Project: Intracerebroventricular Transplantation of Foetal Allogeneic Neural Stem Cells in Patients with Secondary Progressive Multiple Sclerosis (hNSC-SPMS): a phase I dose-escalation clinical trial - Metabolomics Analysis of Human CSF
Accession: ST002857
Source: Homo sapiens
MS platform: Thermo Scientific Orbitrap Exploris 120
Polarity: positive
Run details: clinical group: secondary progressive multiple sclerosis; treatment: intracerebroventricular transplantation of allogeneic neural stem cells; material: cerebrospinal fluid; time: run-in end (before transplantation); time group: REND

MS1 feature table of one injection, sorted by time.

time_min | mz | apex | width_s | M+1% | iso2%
2.34 | 429.0888 | 8.7e5 | 1 | 28 | 21
2.34 | 390.2980 | 5.6e5 | 5 | 22 | -
2.34 | 407.1830 | 3.4e5 | 1 | - | -
2.34 | 251.1278 | 1.4e5 | 1 | - | -
2.34 | 178.0685 | 2.9e5 | 1 | - | -
2.34 | 449.1640 | 2.1e5 | 1 | - | -
2.34 | 294.2639 | 1.7e5 | 1 | - | -
2.34 | 319.2244 | 1.5e5 | 1 | - | -
2.34 | 393.2612 | 1.1e5 | 4 | - | -
2.34 | 99.0139 | 8.3e4 | 3 | - | -
2.35 | 309.2061 | 4.7e5 | 1 | - | -
2.35 | 198.1853 | 2.4e5 | 1 | - | -
2.35 | 277.2374 | 1.7e5 | 1 | - | -
2.35 | 523.2517 | 8.9e4 | 2 | 27 | -
2.35 | 912.1978 | 7.9e4 | 8 | - | -
2.35 | 414.2276 | 8.0e5 | 1 | 32 | -
2.35 | 388.2824 | 3.7e5 | 1 | 19 | -
2.35 | 397.2011 | 2.4e5 | 1 | - | -
2.35 | 440.2433 | 1.8e5 | 1 | - | -
2.35 | 366.3004 | 1.7e5 | 1 | - | -
2.35 | 255.1930 | 1.5e5 | 1 | - | -
2.35 | 197.1536 | 7.6e4 | 1 | - | -
2.35 | 263.1278 | 7.5e4 | 1 | - | -
2.36 | 320.2561 | 5.9e5 | 2 | 17 | -
2.36 | 280.2635 | 5.4e5 | 2 | 21 | -
2.36 | 406.2929 | 1.7e5 | 4 | 26 | -
2.36 | 431.2980 | 9.0e4 | 1 | - | -
2.36 | 501.1078 | 5.5e4 | 1 | - | -
2.36 | 209.1536 | 9.0e5 | 1 | - | -
2.36 | 387.2717 | 2.9e5 | 1 | 17 | -
2.36 | 124.0871 | 2.5e5 | 1 | - | -
2.36 | 83.0605 | 1.8e5 | 2 | - | -
2.36 | 762.1811 | 5.6e4 | 2 | 71 | 59
2.37 | 343.2456 | 5.9e5 | 1 | - | -
2.37 | 637.1091 | 3.8e5 | 2 | 48 | 34
2.37 | 338.2903 | 1.5e5 | 2 | - | -
2.37 | 579.1059 | 9.2e4 | 2 | - | -
2.37 | 597.1166 | 7.2e4 | 1 | - | -
2.37 | 580.1060 | 5.6e4 | 2 | - | -
2.37 | 277.2374 | 6.4e5 | 1 | - | -
2.37 | 294.2639 | 4.9e5 | 1 | - | -
2.37 | 249.1850 | 4.2e5 | 1 | 17 | -
2.37 | 105.9537 | 2.2e5 | 7 | - | -
2.37 | 211.1094 | 1.3e5 | 1 | - | -
2.37 | 98.9843 | 7.8e4 | 1 | - | -
2.38 | 289.1540 | 7.9e5 | 2 | 12 | -
2.38 | 330.1805 | 1.1e5 | 1 | - | -
2.38 | 745.1545 | 8.0e4 | 2 | 56 | 50
2.38 | 255.1931 | 8.4e5 | 1 | - | -
2.38 | 241.1774 | 8.0e5 | 1 | - | -
2.38 | 235.1693 | 5.0e5 | 1 | - | -
2.38 | 111.0204 | 3.7e5 | 2 | - | -
2.38 | 381.2613 | 1.0e5 | 1 | - | -
2.38 | 561.1281 | 9.7e4 | 1 | - | -
2.38 | 278.2478 | 7.3e4 | 2 | - | -
2.38 | 352.3211 | 5.5e4 | 3 | - | -
2.38 | 487.0921 | 3.8e5 | 1 | 30 | -
2.38 | 559.1317 | 3.1e5 | 2 | - | -
2.38 | 355.2844 | 2.6e5 | 1 | - | -
2.38 | 554.1762 | 1.9e5 | 2 | - | -
2.38 | 277.1800 | 1.4e5 | 1 | - | -
2.38 | 447.0995 | 9.0e4 | 1 | - | -
2.38 | 556.1728 | 5.6e4 | 1 | - | -
2.38 | 577.1061 | 5.5e4 | 1 | - | -
2.39 | 296.2585 | 9.0e5 | 2 | 21 | -
2.39 | 357.3001 | 3.9e5 | 1 | 21 | -
2.39 | 339.2894 | 8.7e4 | 2 | - | -
2.39 | 632.1539 | 8.3e4 | 1 | - | -
2.39 | 465.2800 | 1.2e5 | 1 | - | -
2.40 | 365.1361 | 3.5e5 | 2 | 22 | -
2.40 | 140.0683 | 1.0e5 | 6 | - | -
2.40 | 465.0133 | 7.6e4 | 1 | - | -
2.40 | 459.3559 | 6.8e4 | 1 | - | -
2.40 | 832.5834 | 8.4e5 | 1 | - | -
2.40 | 167.0554 | 7.9e5 | 1 | - | -
2.40 | 158.9641 | 5.7e5 | 6 | - | -
2.40 | 298.0819 | 5.7e5 | 2 | 7 | -
2.40 | 135.0029 | 5.2e5 | 1 | - | -
2.40 | 406.1385 | 4.4e5 | 1 | 20 | 21
2.40 | 443.0312 | 4.3e5 | 1 | - | -
2.40 | 149.0449 | 3.9e5 | 2 | - | -
2.40 | 362.9264 | 3.8e5 | 5 | - | -
2.40 | 388.2823 | 3.4e5 | 1 | - | -
2.40 | 190.0714 | 3.4e5 | 1 | - | -
2.40 | 415.0875 | 2.9e5 | 1 | - | -
2.40 | 816.5884 | 2.7e5 | 1 | 55 | -
2.40 | 790.5727 | 2.2e5 | 1 | 58 | -
2.40 | 835.6026 | 2.1e5 | 1 | - | -
2.40 | 741.1959 | 2.0e5 | 1 | 58 | -
2.40 | 270.9778 | 1.9e5 | 1 | - | -
2.40 | 433.0757 | 1.8e5 | 1 | - | -
2.40 | 294.9390 | 1.7e5 | 6 | - | -
2.40 | 369.2248 | 1.7e5 | 1 | - | -
2.40 | 806.5680 | 1.7e5 | 1 | - | -
2.40 | 498.9015 | 1.2e5 | 5 | - | -
2.40 | 427.0679 | 1.2e5 | 1 | - | -
2.40 | 766.5728 | 1.1e5 | 1 | 44 | -
2.40 | 833.6513 | 1.0e5 | 1 | 54 | -
2.40 | 216.9227 | 9.3e4 | 6 | - | -
2.40 | 780.5526 | 9.2e4 | 1 | 57 | -
2.40 | 764.5575 | 9.0e4 | 2 | 49 | -
2.40 | 794.5682 | 8.3e4 | 1 | - | -
2.40 | 168.0550 | 7.7e4 | 1 | - | -
2.40 | 918.5430 | 7.4e4 | 1 | 35 | -
2.40 | 396.0704 | 6.6e4 | 1 | - | -
2.40 | 393.1054 | 6.3e4 | 1 | - | -
2.40 | 150.0444 | 5.2e4 | 1 | - | -
2.41 | 355.2844 | 6.1e5 | 1 | 29 | -
2.41 | 373.2948 | 2.1e5 | 1 | - | -
2.41 | 390.3215 | 2.1e5 | 1 | - | -
2.41 | 463.2643 | 1.9e5 | 1 | - | -
2.42 | 383.2041 | 9.2e5 | 1 | 17 | -
2.42 | 221.0844 | 1.2e5 | 1 | - | -
2.42 | 229.1410 | 5.1e4 | 7 | - | -
2.42 | 239.0950 | 3.0e5 | 2 | - | -
2.42 | 217.1046 | 1.3e5 | 3 | - | -
2.43 | 388.2821 | 4.5e5 | 2 | 26 | -
2.43 | 520.1393 | 3.5e5 | 3 | - | -
2.43 | 739.1062 | 3.4e5 | 3 | 38 | -
2.43 | 382.0445 | 3.2e5 | 3 | - | -
2.43 | 732.1487 | 2.8e5 | 3 | 44 | -
2.43 | 844.1449 | 2.1e5 | 4 | - | -
2.43 | 370.0568 | 1.2e5 | 4 | - | -
2.43 | 692.1449 | 3.4e5 | 3 | - | -
2.43 | 728.2294 | 9.0e5 | 4 | 61 | 33
2.43 | 637.1089 | 8.6e5 | 1 | 42 | 24
2.43 | 248.0589 | 8.2e5 | 3 | - | -
2.43 | 463.1309 | 7.7e5 | 3 | - | -
2.43 | 430.0880 | 7.2e5 | 3 | - | -
2.43 | 224.0633 | 6.9e5 | 3 | - | -
2.43 | 539.1289 | 6.4e5 | 1 | - | -
2.43 | 777.1541 | 6.0e5 | 4 | 47 | -
2.43 | 357.0670 | 5.0e5 | 2 | - | -
2.43 | 356.0689 | 4.1e5 | 4 | - | -
2.43 | 308.0258 | 3.6e5 | 3 | - | -
2.43 | 281.0513 | 2.7e5 | 5 | - | -
2.43 | 521.1361 | 2.4e5 | 2 | - | -
2.43 | 716.2289 | 2.1e5 | 4 | 53 | -
2.43 | 373.0806 | 2.0e5 | 3 | - | -
2.43 | 300.0612 | 1.9e5 | 4 | - | -
2.43 | 734.2420 | 1.9e5 | 3 | - | -
2.43 | 331.2844 | 1.8e5 | 3 | - | -
2.43 | 727.1406 | 1.3e5 | 4 | - | -
2.43 | 341.0180 | 1.2e5 | 3 | - | -
2.43 | 655.1415 | 1.2e5 | 3 | - | -
2.43 | 264.0902 | 9.7e4 | 3 | - | -
2.43 | 375.0949 | 8.1e4 | 3 | - | -
2.43 | 317.0900 | 6.1e4 | 2 | - | -
2.44 | 731.1490 | 6.4e5 | 4 | - | -
2.44 | 370.5570 | 1.5e5 | 4 | - | -
2.44 | 69.0447 | 1.5e5 | 9 | - | -
2.44 | 225.0428 | 9.7e4 | 2 | - | -
2.44 | 431.0851 | 4.0e5 | 3 | 33 | -
2.44 | 447.1000 | 2.3e5 | 3 | - | -
2.44 | 741.1061 | 1.3e5 | 3 | - | -
2.44 | 261.1309 | 1.2e5 | 5 | - | -
2.44 | 383.0439 | 1.0e5 | 2 | - | -
2.45 | 519.1391 | 7.6e5 | 3 | - | -
2.45 | 315.0930 | 5.4e5 | 3 | - | -
2.45 | 225.0605 | 4.7e5 | 3 | - | -
2.45 | 111.0204 | 4.0e5 | 1 | - | -
2.45 | 359.0286 | 3.9e5 | 3 | 30 | -
2.45 | 691.1391 | 3.1e5 | 1 | - | -
2.45 | 464.1307 | 2.8e5 | 3 | - | -
2.45 | 693.1457 | 1.9e5 | 4 | 47 | -
2.45 | 465.1279 | 1.9e5 | 2 | - | -
2.45 | 845.1427 | 1.7e5 | 2 | - | -
2.45 | 249.0585 | 1.5e5 | 3 | - | -
2.45 | 110.5218 | 1.1e5 | 3 | - | -
2.45 | 731.2273 | 1.1e5 | 4 | - | -
2.45 | 779.1544 | 1.0e5 | 4 | - | -
2.45 | 79.0291 | 1.0e5 | 5 | - | -
2.45 | 522.1354 | 7.0e4 | 2 | - | -
2.45 | 322.0778 | 3.9e5 | 3 | - | -
2.45 | 406.2929 | 3.4e5 | 3 | - | -
2.45 | 843.1438 | 3.1e5 | 3 | - | -
2.45 | 279.1591 | 3.1e5 | 1 | - | -
2.45 | 80.0369 | 2.7e5 | 7 | - | -
2.45 | 316.0925 | 1.7e5 | 3 | - | -
2.45 | 795.6099 | 1.1e5 | 2 | - | -
2.45 | 449.1140 | 1.0e5 | 3 | - | -
2.46 | 723.1435 | 7.2e5 | 5 | 53 | 44
2.46 | 87.0918 | 2.3e5 | 2 | - | -
2.46 | 448.0996 | 6.0e4 | 3 | - | -
2.46 | 401.2875 | 3.4e5 | 1 | - | -
2.46 | 158.0964 | 1.0e5 | 10 | - | -
2.47 | 357.2612 | 8.5e5 | 1 | - | -
2.47 | 299.0618 | 7.5e5 | 4 | - | -
2.47 | 112.0181 | 1.2e5 | 6 | - | -
2.47 | 352.3059 | 1.1e5 | 1 | - | -
2.47 | 584.1872 | 9.5e4 | 1 | - | -
2.47 | 355.2844 | 5.4e5 | 1 | - | -
2.47 | 390.3216 | 2.8e5 | 1 | - | -
2.47 | 547.0590 | 1.8e5 | 2 | 47 | 57
2.47 | 174.1277 | 1.6e5 | 8 | - | -
2.47 | 414.0901 | 1.1e5 | 3 | - | -
2.47 | 326.3782 | 8.3e4 | 5 | - | -
2.47 | 540.1293 | 7.7e4 | 1 | - | -
2.47 | 100.1123 | 7.4e4 | 7 | - | -
2.47 | 131.5336 | 6.3e4 | 3 | - | -
2.47 | 833.6523 | 5.2e4 | 3 | - | -
2.47 | 308.2795 | 2.0e5 | 1 | - | -
2.47 | 291.2531 | 1.5e5 | 1 | - | -
2.47 | 170.0964 | 1.1e5 | 7 | - | -
2.48 | 501.1079 | 3.2e5 | 1 | 39 | 29
2.48 | 366.3002 | 5.7e4 | 2 | - | -
2.48 | 845.1130 | 5.5e4 | 2 | - | -
2.48 | 408.3084 | 5.5e4 | 1 | - | -
2.48 | 758.5696 | 5.4e4 | 1 | - | -
2.48 | 75.0998 | 5.4e4 | 3 | - | -
2.48 | 269.2087 | 5.3e5 | 1 | - | -
2.48 | 87.0918 | 2.1e5 | 1 | - | -
2.48 | 388.2824 | 1.8e5 | 1 | 18 | -
2.48 | 101.0711 | 1.3e5 | 3 | - | -
2.48 | 496.1527 | 8.1e4 | 1 | - | -
2.48 | 88.0758 | 8.0e4 | 7 | - | -
2.48 | 370.3317 | 7.6e4 | 2 | - | -
2.49 | 103.9555 | 7.8e5 | 4 | - | -
2.49 | 392.3137 | 2.7e5 | 2 | - | -
2.49 | 569.2514 | 2.5e5 | 1 | - | -
2.49 | 371.1830 | 1.7e5 | 1 | - | -
2.49 | 171.1491 | 7.0e4 | 7 | - | -
2.49 | 630.1928 | 5.7e4 | 5 | - | -
2.50 | 372.3472 | 6.4e4 | 1 | - | -
2.50 | 523.1828 | 1.8e5 | 1 | - | -
2.50 | 394.3292 | 1.5e5 | 1 | - | -
2.50 | 427.2667 | 1.2e5 | 2 | - | -
2.50 | 913.1980 | 5.6e4 | 6 | - | -
2.50 | 393.3169 | 5.2e4 | 2 | - | -
2.51 | 329.1596 | 8.3e4 | 7 | - | -
2.51 | 105.9537 | 4.0e5 | 4 | - | -
2.51 | 487.3244 | 3.1e5 | 1 | - | -
2.51 | 283.2243 | 1.1e5 | 2 | - | -
2.51 | 299.2581 | 6.2e4 | 4 | - | -
2.51 | 141.1023 | 5.8e4 | 6 | - | -
2.51 | 482.3689 | 5.7e4 | 1 | - | -
2.52 | 113.0711 | 4.6e5 | 1 | - | -
2.52 | 124.0870 | 4.0e5 | 1 | - | -
2.52 | 83.0605 | 2.7e5 | 1 | - | -
2.52 | 87.0918 | 1.8e5 | 1 | - | -
2.52 | 593.1580 | 1.3e5 | 3 | 46 | 26
2.52 | 101.0711 | 7.7e4 | 1 | - | -
2.52 | 308.2948 | 5.7e4 | 2 | - | -
2.52 | 280.2635 | 8.3e5 | 1 | 18 | -
2.52 | 298.2741 | 8.1e5 | 1 | 19 | -
2.52 | 443.2981 | 4.3e5 | 1 | 25 | -
2.52 | 339.3007 | 9.9e4 | 1 | - | -
2.52 | 348.2873 | 9.7e4 | 2 | - | -
2.52 | 343.3320 | 8.5e4 | 1 | - | -
2.52 | 575.1267 | 6.3e4 | 1 | - | -
2.52 | 639.4084 | 5.8e4 | 2 | - | -
2.52 | 427.2206 | 5.7e4 | 5 | - | -
2.52 | 399.2718 | 7.6e5 | 1 | 23 | -
2.52 | 711.1284 | 4.3e5 | 1 | 52 | 35
2.52 | 706.1736 | 7.3e4 | 1 | - | -
2.53 | 355.2456 | 7.3e5 | 1 | 21 | -
2.53 | 617.1556 | 9.5e4 | 4 | - | -
2.53 | 629.1957 | 8.5e4 | 6 | - | -
2.53 | 618.1560 | 6.8e4 | 2 | 63 | -
2.53 | 488.8727 | 6.1e4 | 6 | - | -
2.53 | 934.2046 | 5.2e4 | 4 | - | -
2.53 | 105.9537 | 4.8e5 | 4 | - | -
2.53 | 431.0681 | 2.4e5 | 3 | 27 | 18
2.53 | 612.2002 | 2.0e5 | 3 | 58 | 30
2.53 | 449.0787 | 1.5e5 | 1 | - | -
2.53 | 471.0607 | 8.3e4 | 3 | - | -
2.53 | 431.9172 | 6.2e4 | 6 | - | -
2.53 | 808.0764 | 6.2e4 | 4 | - | -
2.53 | 770.8514 | 6.0e4 | 6 | - | -
2.53 | 595.3821 | 5.8e4 | 1 | - | -
2.53 | 785.0858 | 5.8e4 | 4 | - | -
2.53 | 590.4266 | 5.2e4 | 1 | - | -
2.54 | 80.0495 | 5.3e5 | 8 | - | -
2.54 | 781.1883 | 2.4e5 | 5 | 67 | 50
2.54 | 560.1319 | 1.2e5 | 7 | - | -
2.54 | 551.3558 | 1.1e5 | 2 | - | -
2.54 | 546.4007 | 6.6e4 | 1 | - | -
2.54 | 776.2327 | 1.3e5 | 6 | 62 | 53
2.54 | 621.0779 | 1.1e5 | 3 | 45 | 33
2.54 | 352.2458 | 1.0e5 | 1 | - | -
2.54 | 635.1481 | 9.8e4 | 7 | 46 | -
2.54 | 110.5216 | 8.3e4 | 6 | - | -
2.54 | 693.1175 | 7.8e4 | 3 | 67 | 36
2.54 | 170.1175 | 6.6e4 | 1 | - | -
2.55 | 561.1110 | 6.2e5 | 2 | 38 | 25
2.55 | 507.3294 | 2.0e5 | 2 | 28 | -
2.55 | 695.4138 | 1.0e5 | 1 | - | -
2.55 | 554.1763 | 1.0e5 | 6 | - | -
2.55 | 220.1163 | 9.7e4 | 1 | - | -
2.55 | 651.1250 | 9.5e4 | 2 | 51 | 67
2.55 | 688.1620 | 8.1e4 | 2 | 63 | 61
2.55 | 502.3741 | 5.8e4 | 2 | - | -
2.55 | 785.5898 | 5.6e4 | 6 | - | -
2.55 | 783.1665 | 5.4e4 | 2 | 58 | -
2.55 | 926.2491 | 5.3e4 | 6 | - | -
2.55 | 303.2530 | 4.4e5 | 1 | 15 | -
2.55 | 285.2425 | 3.8e5 | 1 | - | -
2.55 | 346.2717 | 3.2e5 | 2 | 24 | -
2.55 | 618.1017 | 3.1e5 | 1 | - | -
2.55 | 463.3032 | 2.6e5 | 2 | 25 | -
2.55 | 623.0572 | 2.4e5 | 1 | - | -
2.55 | 147.9773 | 1.4e5 | 9 | - | -
2.55 | 919.1519 | 1.0e5 | 2 | 53 | 28
2.55 | 620.0987 | 8.8e4 | 1 | - | -
2.55 | 556.1556 | 7.7e4 | 2 | - | -
2.55 | 912.1975 | 6.3e4 | 6 | - | -
2.55 | 458.3476 | 5.9e4 | 1 | - | -
2.55 | 363.9298 | 5.8e4 | 6 | - | -
2.56 | 419.2769 | 2.9e5 | 2 | 30 | -
2.56 | 145.9792 | 2.8e5 | 7 | - | -
2.56 | 691.0441 | 1.2e5 | 1 | - | -
2.56 | 324.2898 | 8.7e4 | 2 | - | -
2.56 | 797.5900 | 5.8e4 | 6 | - | -
2.56 | 914.1957 | 5.2e4 | 2 | 47 | -
2.56 | 392.3137 | 4.8e5 | 1 | 24 | -
2.56 | 375.2506 | 2.5e5 | 1 | 25 | -
2.56 | 363.2506 | 1.8e5 | 1 | 18 | -
2.56 | 932.2053 | 1.2e5 | 5 | - | -
2.56 | 370.3316 | 1.1e5 | 1 | - | -
2.56 | 373.2952 | 7.5e4 | 2 | - | -
2.56 | 523.1828 | 6.4e4 | 2 | - | -
2.56 | 414.3214 | 5.6e4 | 1 | - | -
2.56 | 784.1873 | 5.3e4 | 6 | - | -
2.56 | 390.2980 | 4.1e5 | 2 | 29 | -
2.56 | 539.0482 | 1.8e5 | 1 | - | -
2.56 | 278.2479 | 1.8e5 | 3 | - | -
2.56 | 853.2312 | 1.6e5 | 2 | - | -
2.56 | 334.3105 | 1.4e5 | 1 | - | -
2.56 | 632.1536 | 1.3e5 | 1 | - | -
2.56 | 368.3161 | 1.2e5 | 1 | - | -
2.56 | 638.1095 | 1.1e5 | 1 | 48 | -
2.56 | 352.8976 | 7.2e4 | 6 | - | -
2.56 | 821.5888 | 5.6e4 | 6 | - | -
2.57 | 459.3295 | 1.3e5 | 1 | - | -
2.57 | 372.2872 | 5.8e4 | 1 | - | -
2.57 | 284.3312 | 2.2e5 | 10 | - | -
2.57 | 87.0918 | 1.5e5 | 1 | - | -
2.57 | 340.3574 | 9.7e4 | 1 | - | -
2.58 | 322.0778 | 8.5e5 | 2 | - | -
2.58 | 168.0550 | 7.6e5 | 2 | - | -
2.58 | 484.1504 | 6.8e5 | 2 | - | -
2.58 | 415.3033 | 3.7e5 | 1 | - | -
2.58 | 282.0508 | 1.9e5 | 2 | - | -
2.58 | 207.0868 | 1.4e5 | 2 | - | -
2.58 | 449.1134 | 9.0e5 | 2 | 17 | -
2.58 | 207.0328 | 4.3e5 | 1 | - | -
2.58 | 543.0723 | 3.7e5 | 1 | - | -
2.58 | 341.2664 | 3.4e5 | 2 | - | -
2.58 | 834.5993 | 3.3e5 | 3 | 52 | -
2.58 | 850.5552 | 3.2e5 | 4 | - | -
2.58 | 191.0710 | 2.4e5 | 2 | - | -
2.58 | 338.1092 | 2.2e5 | 2 | - | -
2.58 | 517.0504 | 2.1e5 | 1 | - | -
2.58 | 817.5917 | 2.1e5 | 2 | - | -
2.58 | 283.0481 | 1.9e5 | 1 | - | -
2.58 | 918.5424 | 1.8e5 | 1 | - | -
2.58 | 375.0952 | 1.8e5 | 2 | - | -
2.58 | 784.5744 | 1.8e5 | 2 | - | -
2.58 | 359.0284 | 1.7e5 | 1 | - | -
2.58 | 877.5739 | 1.3e5 | 4 | - | -
2.58 | 944.5576 | 1.3e5 | 3 | - | -
2.58 | 519.1385 | 1.3e5 | 2 | - | -
2.58 | 243.0711 | 1.2e5 | 1 | - | -
2.58 | 242.0738 | 1.2e5 | 2 | - | -
2.58 | 169.0347 | 1.1e5 | 1 | - | -
2.59 | 508.1891 | 4.4e5 | 2 | 34 | -
2.59 | 300.0610 | 3.7e5 | 2 | - | -
2.59 | 73.0465 | 3.6e5 | 2 | - | -
2.59 | 150.0445 | 3.5e5 | 2 | - | -
2.59 | 270.9778 | 3.3e5 | 1 | - | -
2.59 | 174.0401 | 3.3e5 | 2 | - | -
2.59 | 713.1069 | 3.1e5 | 1 | 58 | -
2.59 | 264.0902 | 2.6e5 | 2 | - | -
2.59 | 702.8639 | 2.5e5 | 4 | - | -
2.59 | 382.0445 | 2.0e5 | 2 | - | -
2.59 | 469.0836 | 1.9e5 | 2 | - | -
2.59 | 249.0585 | 1.8e5 | 2 | - | -
2.59 | 790.5727 | 1.8e5 | 3 | 54 | -
2.59 | 147.0642 | 1.7e5 | 2 | - | -
2.59 | 816.5881 | 1.7e5 | 3 | - | -
2.59 | 147.0663 | 1.5e5 | 2 | - | -
2.59 | 207.0290 | 1.4e5 | 2 | - | -
2.59 | 835.6672 | 1.1e5 | 2 | - | -
2.59 | 150.1277 | 9.4e4 | 17 | - | -
2.59 | 121.4031 | 8.5e4 | 1 | - | -
2.59 | 177.0397 | 3.4e5 | 2 | - | -
2.59 | 225.0429 | 1.8e5 | 2 | - | -
2.59 | 323.0772 | 1.4e5 | 2 | - | -
2.59 | 385.2920 | 9.6e4 | 2 | - | -
2.60 | 374.3031 | 4.4e5 | 1 | - | -
2.60 | 851.5585 | 1.9e5 | 3 | - | -
2.60 | 931.2051 | 6.3e5 | 2 | 82 | 71
2.60 | 632.1542 | 3.4e5 | 1 | - | -
2.60 | 437.1938 | 3.0e5 | 2 | - | -
2.60 | 140.0683 | 2.2e5 | 2 | - | -
2.60 | 796.0769 | 2.1e5 | 3 | - | -
2.60 | 372.2872 | 1.4e5 | 1 | - | -
2.61 | 303.2530 | 4.8e5 | 1 | - | -
2.61 | 917.1529 | 3.1e5 | 2 | 90 | 86
2.61 | 82.0481 | 1.2e5 | 2 | - | -
